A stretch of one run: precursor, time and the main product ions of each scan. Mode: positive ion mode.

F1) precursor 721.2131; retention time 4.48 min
ProductMz	Height
235.1470	3
283.1467	5
380.0905	4
386.8989	3
392.9281	2
394.1724	14
395.3035	7
396.1677	4
397.0722	6
412.0902	31
413.0588	13
413.7436	4
414.1469	54
415.1869	10
417.8346	9
574.2367	66
574.4498	11
575.1990	31
575.4463	4
576.2419	100
576.3945	14
577.2339	39
577.3608	5
642.2104	4
657.1770	3
685.4332	5
690.1780	4
691.2036	4
696.7405	4
699.8956	4
701.7089	3
701.9628	5
704.3903	77
704.9591	4
705.3853	18
705.6444	5

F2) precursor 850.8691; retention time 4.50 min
ProductMz	Height
396.0388	27
398.7099	8
517.0845	8
556.9010	11
568.3337	6
578.0217	7
592.8662	9
593.1777	16
593.9205	11
594.7769	8
595.2729	8
625.0526	7
648.8645	7
658.1467	10
663.2721	19
679.0851	9
704.3295	100
705.3859	25
706.3506	12
709.9286	6
743.5847	9
761.2095	14
786.8351	7
792.4600	10
795.4588	6
801.2096	9
804.2750	16
807.3947	9
812.5842	6
814.0126	6
814.8306	16
816.3622	14
832.1013	38
832.5848	9
833.0779	7
833.3076	13

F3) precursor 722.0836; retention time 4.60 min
ProductMz	Height
396.1079	2
398.1776	6
412.0515	3
414.1117	36
415.1322	13
576.2499	100
577.2783	35
578.2706	7
704.3101	2
705.2784	2
720.3339	7

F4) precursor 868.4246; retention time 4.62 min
ProductMz	Height
378.1544	3
378.9610	2
396.1607	5
412.1537	2
413.0558	2
414.1009	30
415.1654	7
576.1694	3
577.2699	3
594.1963	2
611.7410	3
722.3594	100
722.6107	5
723.3540	70
723.5529	4
724.3804	18
724.6014	2
725.4160	4
805.0056	3
832.1782	3
833.2799	2
848.5326	2
850.5286	8
850.8934	3
851.4385	6
866.4091	30
866.6066	9

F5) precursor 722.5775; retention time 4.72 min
ProductMz	Height
378.1136	81
379.0382	26
380.0163	3
380.2762	5
381.1071	3
394.1483	5
396.1518	12
397.1429	4
398.1926	22
405.9587	3
414.0954	21
414.3423	4
415.1754	16
427.0220	6
441.1153	3
482.7091	4
527.8669	2
543.1776	3
552.5538	3
557.1703	16
575.2306	6
576.2708	77
577.1975	34
577.4022	3
578.2504	16
586.9286	3
640.1779	4
657.9277	8
685.7343	7
694.6603	6
704.3195	100
704.5199	17
705.2889	28
705.5098	8
706.1715	7
706.4912	7

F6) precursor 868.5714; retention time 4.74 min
ProductMz	Height
396.1502	3
414.1091	3
722.4069	12
723.3873	8
724.3954	2
850.4520	100
850.6485	10
851.4711	44
852.4062	16
866.4629	9

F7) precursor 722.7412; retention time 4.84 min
ProductMz	Height
262.9279	12
378.2035	41
396.0838	12
396.3459	5
397.2406	20
398.2016	65
414.2051	77
415.0658	33
416.0842	13
459.0535	13
469.7522	24
509.3720	10
528.7402	9
551.3966	6
557.1476	8
558.1152	9
560.2400	13
576.2485	100
576.4789	6
577.1511	23
622.6787	8
627.9280	19
661.0535	20
674.7509	12
675.3957	8
676.0218	10
677.1776	11
679.0219	13
685.0531	10
691.8356	33
703.3973	21
703.8043	23
704.3240	76
705.3000	27
705.4683	8
706.4199	86

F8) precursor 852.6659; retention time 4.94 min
ProductMz	Height
380.2094	3
398.1971	31
399.2105	10
706.4307	100
706.6176	14
707.4011	67
707.6447	3
708.4016	19
708.5602	2
709.4662	2
850.4996	3
852.6771	44

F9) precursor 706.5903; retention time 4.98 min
ProductMz	Height
366.1393	2
380.1340	6
398.1663	36
399.1370	11
560.2570	100
560.4618	6
561.2330	45
561.4476	2
562.2205	12

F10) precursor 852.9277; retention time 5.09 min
ProductMz	Height
398.1679	30
399.2133	14
400.0734	2
426.1542	2
560.2966	3
706.4113	100
707.3704	94
707.6757	5
708.3817	30
709.3235	3

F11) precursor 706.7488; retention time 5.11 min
ProductMz	Height
380.1624	6
398.1428	24
399.1683	10
560.2501	100
560.6432	2
561.2686	40
562.2021	5
562.4270	4

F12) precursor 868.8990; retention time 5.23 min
ProductMz	Height
398.1003	48
399.1660	16
439.8966	6
540.5846	5
561.2460	7
619.6552	9
642.1154	6
659.2113	8
667.1187	10
669.6784	5
674.9711	21
695.0842	5
706.3890	53
707.4578	100
708.3537	61
721.2398	5
722.3691	54
722.6655	8
723.3679	61
724.3311	12
760.9021	5
784.9006	5
788.6778	7
795.6783	5
809.0222	5
829.9920	6
830.8657	6
831.9494	6
833.1144	11
833.3430	5
834.3031	8
849.3732	22
849.4868	5
850.5192	20
851.5500	10
867.3877	36

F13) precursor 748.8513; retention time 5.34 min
ProductMz	Height
380.1480	10
381.1142	4
398.1360	26
399.1334	11
426.0688	14
426.2477	3
427.1927	7
512.2399	4
542.1720	5
560.3163	59
561.3002	28
562.3103	5
588.2782	100
589.2992	35
590.2323	3
602.2825	25
603.3506	16
618.3505	3
687.3892	2
688.3421	56
688.6298	3
689.3412	22
690.3249	7
748.8544	2

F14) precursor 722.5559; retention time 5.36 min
ProductMz	Height
272.0848	8
364.1470	7
411.9305	12
412.1229	16
412.2930	7
413.1844	28
415.2715	4
419.8090	13
496.0525	8
527.9609	11
537.0529	8
558.3031	12
559.0856	22
561.2417	7
566.9899	6
574.2183	13
575.3168	39
576.3137	35
580.9603	6
592.3362	12
608.0217	13
611.1746	5
626.3336	6
638.0110	20
645.9910	13
650.0843	7
663.1171	19
669.2113	8
683.8661	8
687.7104	7
698.8970	10
704.3888	100
705.3795	72
706.3079	11
706.5090	9
720.3437	22

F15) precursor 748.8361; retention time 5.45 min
ProductMz	Height
380.1298	6
396.2407	7
398.1047	48
399.0775	27
399.9595	6
426.1657	14
427.1856	10
459.2418	14
552.6471	10
553.7729	9
560.2150	100
561.2248	47
562.2429	7
588.2768	88
588.4175	22
589.2501	40
590.2772	12
602.1755	19
602.4377	9
603.3970	7
604.2853	6
606.0217	6
614.3079	12
618.3939	15
629.9910	9
635.1780	10
665.6489	6
669.3031	6
674.2090	7
687.2804	18
688.3441	75
688.5543	7
689.2859	36
712.0215	12
713.1180	12
715.9591	7

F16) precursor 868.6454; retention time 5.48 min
ProductMz	Height
380.1159	17
398.1947	20
440.9904	17
463.0534	19
575.3342	15
587.1782	15
639.7723	17
652.8034	25
662.1561	16
672.8896	17
674.3381	20
675.3030	15
706.2416	23
706.4894	17
707.4476	28
708.2960	19
715.4597	16
721.1856	22
722.3682	38
723.3087	27
758.0217	15
787.0227	17
794.4910	22
805.3669	25
807.1167	19
820.9737	12
829.1309	21
831.0224	33
834.0830	12
834.9283	19
836.4731	100
837.5029	52
850.4484	70
851.4205	31
852.5204	54
866.5088	12

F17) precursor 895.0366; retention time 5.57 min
ProductMz	Height
381.1266	9
398.1298	2
398.3816	3
399.2019	7
543.2177	4
603.1471	2
603.5049	3
630.4282	4
672.4665	6
673.3669	4
683.2723	3
734.5074	3
748.3646	85
748.6711	4
749.4108	100
750.4348	26
751.4924	6
834.3547	12
834.5853	5
835.4291	4
836.4280	5
842.1782	3
847.1929	3
859.0931	5
862.4304	2

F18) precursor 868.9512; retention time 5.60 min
ProductMz	Height
382.9637	38
394.9907	97
397.9872	49
399.0840	41
402.7717	35
479.0530	31
520.8979	76
572.9293	38
617.5847	32
634.0220	29
637.2724	38
639.2723	50
648.0571	27
673.7097	48
676.2407	56
722.3542	22
742.3345	42
746.1462	25
748.8968	46
783.9594	36
787.8033	37
808.5850	49
809.8033	42
821.4285	48
822.1166	34
824.0425	30
829.9598	38
830.8170	32
831.8344	42
834.1175	27
837.3746	35
843.8055	30
849.3599	53
850.5176	82
851.2505	25
852.4490	100

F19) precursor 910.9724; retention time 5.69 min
ProductMz	Height
367.0843	3
380.0913	7
381.1806	3
385.1467	3
398.1378	3
399.0903	3
483.8657	3
521.5854	2
552.8735	2
587.3771	10
588.3491	6
604.2408	3
607.1781	3
618.2659	2
672.3992	7
673.3306	5
686.0845	3
715.9191	4
747.4315	3
764.4365	100
765.4344	85
765.9347	2
766.4547	35
767.2461	4
783.8662	3
810.0466	5
818.1468	2
834.4261	38
834.7181	2
835.4658	31
835.6573	2
836.3998	6
836.5404	3
856.5533	2
881.0232	2
894.4153	3

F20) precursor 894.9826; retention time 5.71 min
ProductMz	Height
424.1467	23
465.9283	28
591.9592	18
628.2717	18
636.8985	35
661.2407	41
676.4906	21
695.3028	26
697.6788	21
700.7077	35
702.3486	19
719.8354	57
739.1472	22
745.7098	24
748.4858	65
749.3289	74
750.4146	40
756.6469	23
758.2101	25
793.0217	27
812.0534	61
812.8034	40
818.9606	18
820.9283	24
825.8683	29
832.5535	24
832.9608	17
833.2434	100
834.6780	20
849.8417	32
850.5244	25
852.4282	22
855.4279	17
875.3032	36
876.3369	31
877.3297	19

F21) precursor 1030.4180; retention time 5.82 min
ProductMz	Height
965.9597	8
966.8260	5
996.3803	4
997.0714	4
997.9737	100
998.2468	18
998.8796	54
999.0675	6
999.8802	25
1015.9106	4
1016.9495	5

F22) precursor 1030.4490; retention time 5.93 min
ProductMz	Height
487.1784	48
599.8866	39
648.5218	47
684.9593	44
704.3727	39
706.8033	30
713.3030	53
739.3666	45
747.0861	32
772.9909	45
796.2089	25
811.8986	19
826.7719	69
833.1475	33
834.9598	27
835.6033	20
862.0535	39
871.6793	28
947.1783	30
956.0533	42
966.4282	43
966.8292	58
984.4609	47
985.8032	32
992.3658	34
993.1426	31
993.4634	35
994.1233	58
994.2867	63
994.5735	21
997.9083	63
998.8641	100
1011.2416	53
1012.1329	96
1012.4637	72
1013.1502	36

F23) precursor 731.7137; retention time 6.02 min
ProductMz	Height
491.1991	2
493.1592	3
509.1768	9
510.1450	3
671.3250	100
671.5400	14
672.2297	42
673.2372	10

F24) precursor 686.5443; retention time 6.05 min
ProductMz	Height
311.2092	18
335.0212	22
358.4069	8
366.9909	18
373.0221	29
375.9587	8
380.2130	56
383.8965	14
418.9281	27
438.7416	23
445.9905	16
479.7715	20
484.8972	37
531.1158	14
559.3333	12
581.9906	24
583.0846	52
586.3104	100
587.1781	35
590.2230	8
602.7720	43
602.9821	17
612.4274	28
615.2078	12
620.2096	33
624.0842	8
627.1799	20
632.8972	17
644.2414	19
654.2405	23
655.9906	17
666.9016	42
669.1454	9
669.5217	16
670.3098	62
671.1765	10

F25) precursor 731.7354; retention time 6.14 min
ProductMz	Height
493.1437	5
509.0712	6
511.2057	3
569.2985	2
671.2660	100
672.2698	39
673.3176	10
712.6565	2

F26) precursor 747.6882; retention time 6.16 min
ProductMz	Height
349.8969	8
397.8653	14
398.1836	16
453.2411	20
537.6476	8
551.8799	15
553.0530	20
554.8970	10
560.3959	8
583.8341	13
588.9268	20
602.3030	6
603.0841	12
647.3346	7
656.9280	10
669.1163	17
670.2745	9
680.3043	8
682.7410	16
686.4346	13
686.5891	8
687.2723	100
687.4698	15
687.8663	26
688.2222	7
700.2092	10
701.1992	15
702.5534	14
712.8910	12
715.9274	8
727.8344	8
729.1319	45
730.1474	7
730.4927	12
731.0310	24
731.4298	22

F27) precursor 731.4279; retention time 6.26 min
ProductMz	Height
403.7404	5
408.9283	5
419.0526	3
425.8346	5
427.9282	5
440.8656	6
474.8093	10
474.9644	5
479.8674	5
482.8966	3
490.7718	12
491.0787	5
506.0551	3
509.3516	10
510.0842	7
511.0845	6
535.8971	4
552.3337	4
556.9792	5
571.0525	3
592.8651	4
609.0842	4
609.4323	3
615.9901	3
626.0078	7
632.8036	8
644.9275	4
670.1865	23
671.2510	100
672.2505	38
672.5594	6
673.3211	12
685.9368	3
694.6464	3
703.2131	5
703.9278	5

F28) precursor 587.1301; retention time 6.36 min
ProductMz	Height
317.0219	9
340.0535	6
348.1786	8
391.0535	3
444.8968	11
460.8963	5
462.6767	3
470.7429	9
475.0215	6
495.7717	4
498.8036	4
499.8037	3
501.8336	6
503.8661	4
508.9283	4
510.7404	5
514.0211	2
522.9006	3
526.8597	78
527.8578	100
528.6730	7
528.8499	15
529.8446	7
530.9321	22
542.9478	20
554.7718	9
555.8970	3
557.0533	5
568.0169	7
568.8110	4
568.9983	5

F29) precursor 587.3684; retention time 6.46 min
ProductMz	Height
234.9281	8
288.8343	3
302.3161	4
302.7727	4
322.0533	4
322.7109	4
351.0215	2
407.2403	3
423.9722	2
438.8029	5
473.9281	2
500.9919	2
504.8344	4
505.0891	5
505.8036	3
512.8626	6
526.8549	17
527.6841	5
529.9591	2
530.8830	100
540.8035	2
542.6163	2
544.0241	2
544.8347	3
546.9598	4
549.9894	6
554.8298	2
568.8199	5
570.8211	11

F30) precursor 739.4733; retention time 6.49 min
ProductMz	Height
252.9797	14
270.9800	32
376.0219	19
379.1469	31
395.0058	19
413.1163	52
413.2717	17
424.8660	32
428.0220	25
430.0528	14
431.0380	61
465.0842	14
561.0221	14
575.3466	15
593.1798	39
594.3014	32
637.7720	21
662.2089	19
664.1805	18
667.1044	28
678.9281	20
682.1473	22
682.3422	13
687.0527	18
691.9283	31
702.0839	15
703.8995	19
704.2852	54
709.0220	13
720.0534	55
721.1596	100
721.3146	31
722.0224	37
722.2609	43
722.4545	14
729.1463	13

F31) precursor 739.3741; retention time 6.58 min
ProductMz	Height
295.0845	17
299.0217	5
323.9597	10
350.1154	6
395.1781	16
411.9595	18
432.1306	19
459.8965	6
478.2049	8
484.1781	12
487.1165	14
501.0584	5
574.1798	7
577.3028	8
578.0299	23
583.7451	17
594.2477	18
657.2399	5
658.1281	6
663.1786	9
664.1718	11
667.2402	8
668.1772	7
675.9271	6
676.4596	13
680.2861	9
682.1470	6
699.8655	14
700.9907	14
703.2415	18
717.7093	6
720.4730	69
721.3129	100
722.2481	27
723.3734	5
737.2409	5

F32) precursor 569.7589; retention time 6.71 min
ProductMz	Height
257.8028	3
318.7108	3
348.8965	3
353.1234	4
353.9816	17
354.9583	2
376.9311	4
385.3029	4
390.9902	3
443.9216	2
473.0219	7
491.1981	3
509.2301	100
510.1961	29
527.4827	4
538.8033	7
539.8689	10
540.8036	9
549.9594	3
552.9387	16
553.2300	2
555.8188	4

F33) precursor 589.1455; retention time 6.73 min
ProductMz	Height
319.2093	2
389.0009	6
393.1469	4
407.3686	3
507.2111	4
509.0529	2
513.1163	4
530.8734	100
531.8431	18
531.9905	7
532.6492	5
532.9418	3
539.0222	7
543.9916	5
544.9286	2
556.8040	5
570.0248	3
570.8704	13
571.0093	5
571.9100	5

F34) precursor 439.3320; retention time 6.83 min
ProductMz	Height
155.0148	28
155.8345	6
156.0265	4
186.1766	5
195.0165	41
204.8956	5
209.0835	12
220.9590	6
224.2407	9
231.8967	11
232.8668	15
238.0094	57
238.8596	17
240.1145	4
246.9303	35
247.0363	9
247.9826	35
248.1709	15
249.0117	100
250.9594	11
264.9510	75
265.9650	83
267.0130	29
267.2396	12
272.9594	11
277.0844	21
293.0833	5
354.9909	12
393.1089	38
394.0468	26
395.0308	18
402.0214	8
402.9748	15
403.8953	4
419.1161	15
421.9697	20

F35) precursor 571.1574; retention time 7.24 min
ProductMz	Height
496.8642	3
510.8863	36
511.9101	11
512.8441	3
527.9071	2
538.8702	15
539.8890	6
540.8927	8
541.8867	2
555.9299	100
556.8776	31
557.9313	10

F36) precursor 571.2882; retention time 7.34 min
ProductMz	Height
497.8483	2
510.8785	28
511.8941	12
512.8847	3
527.8082	3
538.8920	16
539.8352	8
540.8702	7
555.8815	100
556.8723	31
557.9173	7

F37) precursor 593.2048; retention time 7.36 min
ProductMz	Height
194.0204	19
236.8340	42
239.8338	28
261.1545	42
338.8961	20
346.8340	39
375.7408	51
377.0842	30
384.8036	27
395.0631	28
405.9891	20
418.9592	96
424.9587	20
431.8344	70
458.8325	22
478.8013	22
494.5838	50
510.8941	62
528.1722	34
529.8667	59
531.6785	61
532.6783	32
533.8969	35
534.1553	68
539.0526	43
545.3042	56
547.6810	23
550.8583	29
557.9277	55
561.8027	54
562.9598	48
564.9282	100
574.3353	72
574.8656	19
575.8331	20
591.1500	28

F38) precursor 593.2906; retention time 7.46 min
ProductMz	Height
213.1155	10
278.8340	6
327.0219	6
328.0843	5
353.9591	5
354.9906	5
362.8966	5
416.2094	3
424.9150	11
426.1459	2
454.2406	8
501.1342	3
506.9274	3
531.7719	3
533.9048	10
534.7097	3
537.3104	3
538.2327	4
540.0541	3
542.7887	52
543.7618	12
546.7729	4
552.9432	5
556.1084	14
561.8052	11
562.8326	4
574.1830	3
574.5586	7
574.9871	12
575.2665	10
575.9418	12
576.8667	9
577.9219	100
578.8408	38
578.9904	19
579.6818	5

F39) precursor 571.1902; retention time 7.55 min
ProductMz	Height
264.8662	16
294.0218	10
296.8029	13
300.9597	5
350.8968	7
394.1471	8
445.7128	11
506.9218	7
510.8376	52
511.9492	19
513.0216	9
521.8181	14
521.9937	6
523.7694	5
524.8708	36
525.9546	9
535.9280	5
536.1598	10
536.3063	5
537.7405	9
537.9655	10
538.6819	12
538.9164	51
539.8236	48
540.9204	29
541.8015	12
543.0557	5
552.8495	100
553.9322	16
554.8607	30
555.8467	84
556.0690	5
556.8364	36
556.9883	20
557.9254	5
560.8340	11

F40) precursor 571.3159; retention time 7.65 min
ProductMz	Height
174.9592	5
197.8660	6
241.0840	3
275.0220	4
337.9897	3
340.8342	5
389.0218	3
396.9274	6
424.2111	10
431.8963	5
437.0712	8
456.0421	7
472.0533	8
488.8069	11
510.0855	4
510.7404	5
510.9681	4
511.9823	18
521.8633	11
522.8984	6
524.7067	15
534.9600	9
536.9606	3
537.8971	5
538.8601	27
539.8656	13
540.8436	28
541.8851	14
550.2119	6
552.8796	27
553.1021	3
554.2147	14
554.5905	6
554.9319	14
555.8591	100
556.9408	10

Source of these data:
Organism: Fungi
Acquired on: amaZon X
Preparation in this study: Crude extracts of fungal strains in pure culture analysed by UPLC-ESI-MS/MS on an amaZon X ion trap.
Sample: method: UPLC-ESI-MS/MS, amaZon X; setting: root endosphere isolate; material: crude extract of pure fungal culture
Project: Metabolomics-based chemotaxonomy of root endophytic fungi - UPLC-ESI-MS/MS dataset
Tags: Endophytes, Fungi
